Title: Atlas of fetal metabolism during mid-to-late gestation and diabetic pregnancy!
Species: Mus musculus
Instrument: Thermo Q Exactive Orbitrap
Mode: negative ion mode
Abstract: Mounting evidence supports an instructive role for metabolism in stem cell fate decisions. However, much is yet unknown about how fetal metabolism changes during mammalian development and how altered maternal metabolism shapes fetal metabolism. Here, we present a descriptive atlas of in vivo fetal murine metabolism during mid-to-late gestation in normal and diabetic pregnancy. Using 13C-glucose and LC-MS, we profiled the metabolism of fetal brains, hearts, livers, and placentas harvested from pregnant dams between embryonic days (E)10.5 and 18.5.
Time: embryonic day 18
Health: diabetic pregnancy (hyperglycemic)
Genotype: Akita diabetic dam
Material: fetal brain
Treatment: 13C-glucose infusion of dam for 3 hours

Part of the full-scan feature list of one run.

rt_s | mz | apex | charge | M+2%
1020 | 94.9891 | 1.9e4 | - | -
1024 | 294.8250 | 2.1e5 | - | -
1024 | 458.7551 | 2.1e5 | - | -
1024 | 177.9303 | 2.0e5 | - | -
1024 | 414.7651 | 1.9e5 | - | -
1024 | 360.7966 | 1.9e5 | - | -
1024 | 496.7105 | 1.7e5 | - | -
1024 | 141.9723 | 1.7e5 | - | -
1024 | 242.8944 | 1.6e5 | - | -
1024 | 520.7547 | 1.4e5 | - | -
1024 | 115.9742 | 1.4e5 | - | -
1024 | 382.8431 | 1.3e5 | - | -
1024 | 240.8567 | 1.3e5 | - | -
1024 | 256.8693 | 1.2e5 | - | -
1024 | 134.9688 | 1.0e5 | - | -
1024 | 182.9906 | 1.0e5 | - | -
1024 | 596.6669 | 9.7e4 | - | -
1024 | 400.8147 | 8.5e4 | - | -
1024 | 636.6852 | 8.0e4 | - | -
1024 | 416.7632 | 7.8e4 | - | -
1024 | 498.7085 | 7.4e4 | - | -
1024 | 476.7263 | 6.7e4 | - | -
1024 | 232.9044 | 6.7e4 | - | -
1024 | 460.7533 | 6.5e4 | - | -
1024 | 301.8274 | 6.4e4 | - | -
1024 | 620.7107 | 6.0e4 | - | -
1024 | 538.7266 | 5.5e4 | 1 | -
1024 | 498.7728 | 5.5e4 | - | -
1024 | 220.9225 | 5.3e4 | - | -
1024 | 119.0004 | 4.9e4 | - | -
1024 | 179.9095 | 4.8e4 | - | -
1024 | 202.9006 | 4.8e4 | - | -
1024 | 159.9642 | 4.7e4 | - | -
1024 | 340.8127 | 4.6e4 | - | -
1024 | 150.9582 | 4.3e4 | - | -
1024 | 432.7367 | 4.2e4 | - | -
1024 | 718.6042 | 4.1e4 | - | -
1024 | 220.7981 | 3.4e4 | - | -
1024 | 522.7527 | 3.3e4 | - | -
1024 | 130.9739 | 3.2e4 | - | -
1024 | 622.7092 | 3.0e4 | - | -
1024 | 240.8952 | 2.8e4 | - | -
1024 | 620.6464 | 2.8e4 | - | -
1024 | 114.9789 | 2.7e4 | - | -
1024 | 164.9539 | 2.7e4 | - | -
1024 | 384.8410 | 2.5e4 | - | -
1024 | 280.8496 | 2.4e4 | - | -
1024 | 756.5594 | 2.3e4 | - | -
1024 | 222.0199 | 2.2e4 | - | -
1024 | 220.9269 | 2.1e4 | - | -
1024 | 551.7228 | 2.0e4 | - | -
1027 | 116.9911 | 2.5e5 | - | -
1027 | 116.9449 | 2.5e5 | - | -
1027 | 116.9538 | 1.9e5 | - | -
1027 | 97.9824 | 1.5e5 | - | -
1027 | 474.7285 | 1.5e5 | - | -
1027 | 536.7285 | 1.4e5 | - | -
1027 | 376.7705 | 1.3e5 | - | -
1027 | 558.7108 | 9.7e4 | 1 | 52
1027 | 360.8612 | 9.5e4 | - | -
1027 | 159.0052 | 9.3e4 | - | -
1027 | 156.9383 | 9.2e4 | - | -
1027 | 194.9482 | 8.2e4 | - | -
1027 | 98.9472 | 7.8e4 | - | -
1027 | 658.6669 | 7.6e4 | - | -
1027 | 430.7387 | 7.6e4 | - | -
1027 | 512.6840 | 7.5e4 | - | -
1027 | 116.9668 | 6.8e4 | - | -
1027 | 184.9344 | 6.4e4 | - | -
1027 | 174.9230 | 5.8e4 | - | -
1027 | 202.9170 | 5.3e4 | - | -
1027 | 72.9705 | 5.3e4 | - | -
1027 | 198.8754 | 5.1e4 | - | -
1027 | 100.9633 | 5.1e4 | - | -
1027 | 574.6841 | 4.9e4 | - | -
1027 | 634.6219 | 4.9e4 | - | -
1027 | 638.6829 | 4.4e4 | - | -
1027 | 266.0102 | 4.3e4 | - | -
1027 | 598.6647 | 4.1e4 | - | -
1027 | 154.8945 | 4.0e4 | - | -
1027 | 660.6646 | 4.0e4 | - | -
1027 | 514.6819 | 4.0e4 | - | -
1027 | 116.9486 | 3.9e4 | - | -
1027 | 508.7321 | 3.9e4 | - | -
1027 | 97.9636 | 3.8e4 | - | -
1027 | 236.8230 | 3.7e4 | - | -
1027 | 176.9377 | 3.7e4 | - | -
1027 | 612.6395 | 3.6e4 | - | -
1027 | 115.0153 | 3.5e4 | - | -
1027 | 392.7834 | 3.5e4 | - | -
1027 | 182.9094 | 3.3e4 | - | -
1027 | 598.7275 | 3.2e4 | - | -
1027 | 676.6390 | 3.2e4 | - | -
1027 | 95.9947 | 3.1e4 | - | -
1027 | 179.9284 | 3.1e4 | - | -
1027 | 578.6862 | 3.1e4 | - | -
1027 | 576.6826 | 3.0e4 | - | -
1027 | 516.7189 | 3.0e4 | - | -
1027 | 141.9535 | 3.0e4 | - | -
1027 | 118.9707 | 2.9e4 | - | -
1027 | 139.9924 | 2.9e4 | - | -
1027 | 698.6206 | 2.8e4 | - | -
1027 | 570.6998 | 2.7e4 | - | -
1027 | 517.7187 | 2.7e4 | - | -
1027 | 780.6052 | 2.7e4 | - | -
1027 | 734.5787 | 2.6e4 | - | -
1027 | 144.9539 | 2.4e4 | - | -
1027 | 662.6666 | 2.4e4 | - | -
1027 | 669.6572 | 2.4e4 | - | -
1027 | 758.6225 | 2.3e4 | - | -
1027 | 720.6022 | 2.3e4 | - | -
1027 | 95.9741 | 2.1e4 | - | -
1027 | 501.7445 | 1.9e4 | - | -
1027 | 650.6792 | 1.6e4 | - | -
1030 | 160.9709 | 1.2e5 | - | -
1030 | 161.0036 | 9.4e4 | - | -
1030 | 72.9853 | 9.4e4 | - | -
1030 | 72.9521 | 8.3e4 | - | -
1030 | 72.9618 | 8.1e4 | - | -
1030 | 160.9270 | 8.0e4 | - | -
1030 | 160.9415 | 7.0e4 | - | -
1030 | 680.6479 | 5.2e4 | - | -
1030 | 674.6404 | 4.8e4 | - | -
1030 | 138.8977 | 3.9e4 | - | -
1030 | 184.9887 | 3.4e4 | - | -
1030 | 74.9726 | 2.9e4 | - | -
1030 | 184.8946 | 2.8e4 | - | -
1030 | 150.9458 | 2.7e4 | - | -
1030 | 118.9220 | 2.4e4 | - | -
1030 | 139.9569 | 2.3e4 | - | -
1030 | 95.0038 | 1.9e4 | - | -
1030 | 72.9711 | 1.7e4 | - | -
1034 | 182.8986 | 9.1e4 | - | -
1034 | 160.8953 | 8.6e4 | - | -
1034 | 105.9346 | 4.0e4 | - | -
1034 | 103.9976 | 2.7e4 | - | -
1034 | 619.6789 | 2.6e4 | - | -
1034 | 95.9595 | 2.2e4 | - | -
1034 | 94.9546 | 2.1e4 | - | -
1034 | 139.9303 | 2.1e4 | - | -
1034 | 343.8281 | 1.8e4 | - | -
1037 | 182.9371 | 9.6e4 | - | -
1037 | 72.9764 | 5.0e4 | - | -
1037 | 509.7315 | 2.6e4 | - | -
1037 | 740.5858 | 2.6e4 | - | -
1037 | 644.6915 | 2.1e4 | - | -
1037 | 636.6200 | 2.0e4 | - | -
1041 | 642.6926 | 4.5e4 | - | -
1041 | 94.9692 | 2.1e4 | - | -
1041 | 764.6294 | 1.9e4 | - | -
1041 | 548.7442 | 1.9e4 | - | -
1041 | 182.9987 | 1.9e4 | - | -
1041 | 562.7116 | 1.7e4 | - | -
1041 | 538.7001 | 1.7e4 | - | -
1041 | 638.6556 | 1.7e4 | - | -
1041 | 511.7353 | 1.6e4 | - | -
1041 | 820.5583 | 1.6e4 | - | -
1041 | 522.7247 | 1.6e4 | - | -
1045 | 182.9877 | 7.2e4 | - | -
1045 | 686.6552 | 2.5e4 | - | -
1045 | 586.6995 | 2.3e4 | - | -
1045 | 566.7168 | 1.8e4 | - | -
1048 | 802.5850 | 1.9e4 | - | -
1048 | 742.6487 | 1.4e4 | - | -
1058 | 182.8965 | 8.8e4 | - | -
1058 | 184.9534 | 1.8e4 | - | -
1058 | 182.9446 | 1.7e4 | - | -
1058 | 712.5958 | 1.6e4 | - | -
1058 | 614.6386 | 1.6e4 | - | -
1062 | 396.7952 | 1.6e4 | - | -
1062 | 518.7349 | 1.4e4 | - | -
1065 | 183.0304 | 8.5e4 | - | -
1065 | 340.8294 | 2.6e4 | - | -
1065 | 370.8044 | 2.2e4 | - | -
1065 | 470.7605 | 1.6e4 | - | -
1069 | 314.8505 | 2.9e4 | - | -
1069 | 392.7736 | 1.9e4 | - | -
1069 | 514.7096 | 1.4e4 | - | -
1072 | 238.8841 | 3.2e4 | - | -
1072 | 336.8081 | 2.7e4 | - | -
1072 | 294.8511 | 2.6e4 | - | -
1072 | 380.8217 | 2.2e4 | - | -
1072 | 498.7355 | 2.0e4 | - | -
1072 | 272.8373 | 1.5e4 | - | -
1072 | 161.9435 | 1.5e4 | - | -
1072 | 365.9661 | 1.3e4 | - | -
1076 | 376.7988 | 3.2e4 | - | -
1076 | 442.7684 | 2.3e4 | - | -
1076 | 266.8924 | 1.7e4 | - | -
1076 | 270.8483 | 1.6e4 | - | -
1076 | 482.7614 | 1.6e4 | - | -
1076 | 354.8184 | 1.4e4 | - | -
1079 | 254.8623 | 5.8e4 | - | -
1079 | 278.8770 | 5.0e4 | - | -
1079 | 360.8244 | 3.8e4 | - | -
1079 | 298.8761 | 3.2e4 | - | -
1079 | 448.7894 | 2.3e4 | - | -
1079 | 324.8553 | 1.9e4 | - | -
1079 | 256.8628 | 1.6e4 | - | -
1079 | 256.8954 | 1.5e4 | - | -
1079 | 280.8750 | 1.4e4 | - | -
1082 | 172.9160 | 1.0e5 | - | -
1082 | 210.9254 | 5.8e4 | - | -
1082 | 320.8335 | 3.2e4 | - | -
1082 | 184.8932 | 2.7e4 | - | -
1082 | 426.7949 | 1.8e4 | - | -
1082 | 386.8259 | 1.6e4 | - | -
1082 | 338.8442 | 1.6e4 | - | -
1082 | 192.9149 | 1.5e4 | - | -
1082 | 408.8067 | 1.5e4 | - | -
1082 | 328.8486 | 1.4e4 | - | -
1086 | 270.8927 | 5.9e4 | - | -
1086 | 216.9303 | 5.0e4 | - | -
1086 | 222.9099 | 4.0e4 | - | -
1086 | 344.8510 | 3.1e4 | - | -
1086 | 366.8433 | 2.6e4 | - | -
1086 | 282.9026 | 2.3e4 | - | -
1086 | 250.9183 | 2.1e4 | - | -
1086 | 174.9171 | 1.7e4 | - | -
1086 | 352.8403 | 1.4e4 | - | -
1090 | 244.9053 | 1.2e5 | - | -
1090 | 330.8592 | 2.3e4 | - | -
1090 | 304.8600 | 2.2e4 | - | -
1090 | 240.9213 | 1.6e4 | - | -
1090 | 292.8744 | 1.6e4 | - | -
1090 | 322.8707 | 1.6e4 | - | -
1090 | 410.8213 | 1.5e4 | - | -
1090 | 432.8151 | 1.5e4 | - | -
1090 | 196.9311 | 1.3e4 | - | -
1093 | 238.8884 | 7.1e4 | - | -
1093 | 182.9547 | 5.9e4 | - | -
1093 | 310.8771 | 5.2e4 | - | -
1093 | 178.9022 | 1.5e4 | - | -
1097 | 288.8946 | 3.0e4 | - | -
1097 | 370.8520 | 2.4e4 | - | -
1097 | 392.8342 | 1.9e4 | - | -
1097 | 350.8696 | 1.8e4 | - | -
1101 | 183.0290 | 8.5e4 | - | -
1101 | 94.9818 | 1.4e4 | - | -
1101 | 325.1837 | 1.3e4 | - | -
1104 | 188.9383 | 1.6e5 | - | -
1104 | 184.9347 | 1.9e4 | - | -
1108 | 140.9768 | 8.7e4 | - | -
1108 | 206.9488 | 6.1e4 | - | -
1108 | 182.9379 | 6.0e4 | - | -
1108 | 234.9442 | 3.0e4 | - | -
1108 | 184.9889 | 2.5e4 | - | -
1111 | 162.9592 | 3.2e4 | - | -
1111 | 118.9502 | 1.5e4 | - | -
1114 | 294.9030 | 2.7e4 | - | -
1118 | 182.9563 | 6.2e4 | - | -
1118 | 266.9289 | 2.1e4 | - | -
1122 | 189.9576 | 1.4e4 | - | -
1125 | 184.9668 | 1.1e5 | - | -
1125 | 228.9315 | 8.4e4 | - | -
1125 | 182.8977 | 8.1e4 | - | -
1125 | 154.9460 | 2.8e4 | - | -
1125 | 184.8937 | 2.5e4 | - | -
1125 | 224.9149 | 1.4e4 | - | -
1128 | 328.8781 | 2.3e4 | - | -
1132 | 178.9745 | 2.6e4 | - | -
1132 | 185.0282 | 2.4e4 | - | -
1132 | 320.8900 | 1.6e4 | - | -
1136 | 294.9110 | 3.7e4 | - | -
1136 | 376.8598 | 3.0e4 | - | -
1136 | 312.9014 | 2.2e4 | - | -
1136 | 334.8932 | 1.6e4 | - | -
1139 | 122.9663 | 2.3e5 | - | -
1139 | 123.9451 | 2.6e4 | - | -
1139 | 143.9143 | 2.3e4 | - | -
1139 | 300.9162 | 1.3e4 | - | -
1146 | 182.9906 | 8.0e4 | - | -
1146 | 182.9306 | 5.5e4 | - | -
1146 | 182.9796 | 1.4e4 | - | -
1146 | 256.9155 | 1.3e4 | - | -
1150 | 200.9565 | 5.6e4 | - | -
1153 | 158.9428 | 2.0e4 | - | -
1157 | 160.9636 | 2.7e4 | - | -
1161 | 260.9233 | 1.4e4 | - | -
1171 | 183.0275 | 7.2e4 | - | -
1175 | 255.9182 | 2.1e4 | - | -
1178 | 182.8995 | 7.0e4 | - | -
1182 | 176.9409 | 2.8e4 | - | -
1192 | 133.0170 | 1.9e4 | - | -
1192 | 165.9422 | 1.4e4 | - | -
1200 | 288.8863 | 1.4e4 | - | -
1207 | 354.8780 | 5.7e4 | - | -
1214 | 254.9186 | 1.7e5 | - | -
1214 | 182.9358 | 7.7e4 | - | -
1214 | 182.9875 | 6.0e4 | - | -
1214 | 254.9304 | 2.3e4 | - | -
1214 | 94.9689 | 1.5e4 | - | -
1217 | 184.9513 | 1.8e4 | - | -
1221 | 182.9563 | 5.4e4 | - | -
1224 | 120.9710 | 1.8e5 | - | -
1224 | 154.9461 | 2.4e4 | - | -
1231 | 194.9635 | 1.9e4 | - | -
1231 | 192.9187 | 1.3e4 | - | -
1235 | 134.9843 | 6.6e4 | - | -
1235 | 410.8349 | 1.5e4 | - | -
1235 | 96.9587 | 1.4e4 | - | -
1238 | 184.9889 | 2.3e4 | - | -
1238 | 95.0038 | 1.6e4 | - | -
1242 | 184.9311 | 1.9e4 | - | -
1245 | 315.8848 | 1.8e4 | - | -
1245 | 370.8922 | 1.4e4 | - | -
1249 | 232.9489 | 2.8e4 | - | -
1249 | 198.9486 | 2.0e4 | - | -
1252 | 192.9749 | 2.4e4 | - | -
1252 | 394.8592 | 1.5e4 | - | -
1256 | 258.9475 | 1.3e4 | - | -
1259 | 194.9514 | 1.3e5 | - | -
1259 | 183.0287 | 8.0e4 | - | -
1259 | 185.0265 | 2.6e4 | - | -
1263 | 252.9433 | 3.2e4 | - | -
1263 | 350.8939 | 1.7e4 | - | -
1263 | 296.8820 | 1.7e4 | - | -
1263 | 268.9200 | 1.4e4 | - | -
1263 | 182.9816 | 1.3e4 | - | -
1266 | 123.9451 | 1.8e4 | - | -
1269 | 251.9467 | 3.2e4 | - | -
1273 | 212.9495 | 3.1e4 | - | -
1273 | 372.8757 | 2.6e4 | - | -
1277 | 152.9823 | 4.2e4 | - | -
1280 | 184.9511 | 1.7e4 | - | -
1280 | 232.9364 | 1.5e4 | - | -
1280 | 300.9040 | 1.5e4 | - | -
1284 | 234.9320 | 2.2e4 | - | -
1287 | 183.0294 | 7.5e4 | - | -
1287 | 312.9094 | 2.1e4 | - | -
1287 | 272.9162 | 2.1e4 | - | -
1287 | 388.8533 | 1.8e4 | - | -
1287 | 95.0035 | 1.5e4 | - | -
1291 | 182.9384 | 4.9e4 | - | -
1291 | 184.9353 | 1.4e4 | - | -
1294 | 348.8606 | 1.7e4 | - | -
1304 | 292.9159 | 2.1e4 | - | -
1304 | 173.9690 | 1.8e4 | - | -
1304 | 272.9293 | 1.3e4 | - | -
1308 | 154.9710 | 4.7e4 | - | -
1308 | 184.9321 | 2.5e4 | - | -
1308 | 94.9691 | 1.5e4 | - | -
1311 | 176.9348 | 3.1e4 | - | -
1311 | 184.8918 | 2.0e4 | - | -
1311 | 76.9900 | 1.7e4 | - | -
1311 | 136.9482 | 1.5e4 | - | -
1315 | 276.9256 | 2.1e4 | - | -
1315 | 182.9982 | 2.0e4 | - | -
1315 | 228.9269 | 1.7e4 | - | -
1315 | 75.9932 | 1.4e4 | - | -
1318 | 94.9817 | 1.7e4 | - | -
1322 | 154.9585 | 7.0e4 | - | -
1322 | 182.9548 | 5.4e4 | - | -
1322 | 288.0699 | 1.4e4 | - | -
1325 | 168.9600 | 5.8e4 | - | -
1325 | 184.9896 | 1.9e4 | - | -
1329 | 182.9454 | 1.5e4 | - | -
1336 | 132.9830 | 3.5e4 | - | -
1343 | 74.9924 | 8.8e4 | - | -
1343 | 182.9948 | 1.7e4 | - | -
1346 | 328.8873 | 2.0e4 | - | -
1349 | 114.9503 | 5.7e4 | - | -
1349 | 243.9800 | 3.0e4 | - | -
1349 | 174.9401 | 1.9e4 | - | -
1356 | 134.9598 | 6.9e4 | - | -
1356 | 148.9606 | 5.4e4 | - | -
1356 | 158.9749 | 2.7e4 | - | -
1356 | 190.9178 | 2.7e4 | - | -
1360 | 156.9419 | 2.5e5 | - | -
1360 | 140.9643 | 1.6e5 | 1 | 15
1360 | 222.9143 | 1.2e5 | - | -
1360 | 268.0708 | 3.5e4 | - | -
1360 | 256.8903 | 3.5e4 | - | -
1360 | 188.9534 | 3.2e4 | - | -
1360 | 214.9329 | 3.1e4 | - | -
1360 | 262.9072 | 2.9e4 | - | -
1360 | 74.0234 | 2.7e4 | - | -
1360 | 172.9756 | 2.5e4 | - | -
1360 | 112.9346 | 2.2e4 | - | -
1360 | 305.9938 | 2.2e4 | - | -
1360 | 238.9480 | 2.0e4 | - | -
1360 | 97.0394 | 1.5e4 | - | -
1360 | 284.0482 | 1.5e4 | - | -
1363 | 180.9571 | 1.1e5 | 1 | -
1363 | 246.9293 | 6.7e4 | - | -
1363 | 106.0397 | 6.7e4 | - | -
1363 | 109.0394 | 4.6e4 | - | -
1363 | 136.0503 | 2.9e4 | - | -
1363 | 125.0344 | 2.7e4 | - | -
1363 | 83.0237 | 2.5e4 | - | -
1363 | 306.8968 | 2.1e4 | - | -
1363 | 206.9366 | 2.1e4 | - | -
1363 | 121.0394 | 2.0e4 | - | -
1363 | 122.0346 | 2.0e4 | - | -
1363 | 113.0343 | 1.9e4 | - | -
1363 | 150.9368 | 1.8e4 | - | -
1363 | 132.0554 | 1.7e4 | - | -
1363 | 290.0165 | 1.6e4 | - | -
1363 | 148.0504 | 1.5e4 | - | -
1363 | 166.0606 | 1.4e4 | - | -
